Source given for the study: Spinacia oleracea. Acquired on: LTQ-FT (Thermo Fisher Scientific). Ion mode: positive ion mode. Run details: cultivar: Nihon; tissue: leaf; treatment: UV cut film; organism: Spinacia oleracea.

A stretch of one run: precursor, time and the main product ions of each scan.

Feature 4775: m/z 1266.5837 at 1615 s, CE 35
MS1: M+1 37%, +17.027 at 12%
MZ  abundance
968.9698  100

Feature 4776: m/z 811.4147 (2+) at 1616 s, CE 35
MZ  abundance
736.5276  100
680.0006  60
665.9969  20
1164.4180  18
722.5966  15
788.1122  14
737.4516  13
1165.4338  13
680.9276  11
1221.4368  9

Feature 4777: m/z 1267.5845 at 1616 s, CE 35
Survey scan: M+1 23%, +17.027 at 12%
MZ  abundance
1239.0232  100
629.3185  36

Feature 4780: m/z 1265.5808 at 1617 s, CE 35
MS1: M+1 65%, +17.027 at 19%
MZ  abundance
532.2375  100

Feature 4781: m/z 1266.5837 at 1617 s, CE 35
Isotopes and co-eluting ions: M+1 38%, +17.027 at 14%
MZ  abundance
1248.2113  100
1023.6791  93
717.9379  70
907.4886  50
898.2065  31

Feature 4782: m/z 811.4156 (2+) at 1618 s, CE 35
MZ  abundance
736.5677  100
680.0240  72
737.4017  27
666.0850  25
1164.4270  22
788.0617  20
722.6287  19
680.9293  16
1165.4435  15
1222.4880  9

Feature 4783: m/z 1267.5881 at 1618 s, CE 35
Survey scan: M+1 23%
MZ  abundance
1129.6154  100
711.2028  70

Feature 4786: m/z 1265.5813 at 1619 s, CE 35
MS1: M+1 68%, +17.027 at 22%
MZ  abundance
652.4808  100

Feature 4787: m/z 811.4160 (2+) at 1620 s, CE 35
MZ  abundance
736.5825  100
680.0265  67
666.1824  23
1164.4885  21
737.4144  18
788.0803  18
722.6306  16
1165.4761  15
680.9157  14
1221.4064  11

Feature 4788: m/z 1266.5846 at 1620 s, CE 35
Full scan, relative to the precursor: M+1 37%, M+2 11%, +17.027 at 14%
MZ  abundance
947.1515  100
741.4568  92
1248.4663  66
1211.9585  43
810.3421  21

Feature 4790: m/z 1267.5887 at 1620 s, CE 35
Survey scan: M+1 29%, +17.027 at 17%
MZ  abundance
1223.0850  100
854.9890  86

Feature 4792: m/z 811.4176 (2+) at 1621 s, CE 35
MZ  abundance
680.0430  100
736.9374  90
736.2325  65
666.1259  29
1164.4514  26
722.6334  25
788.1524  22
1165.4553  20
681.0047  16
1221.4277  14
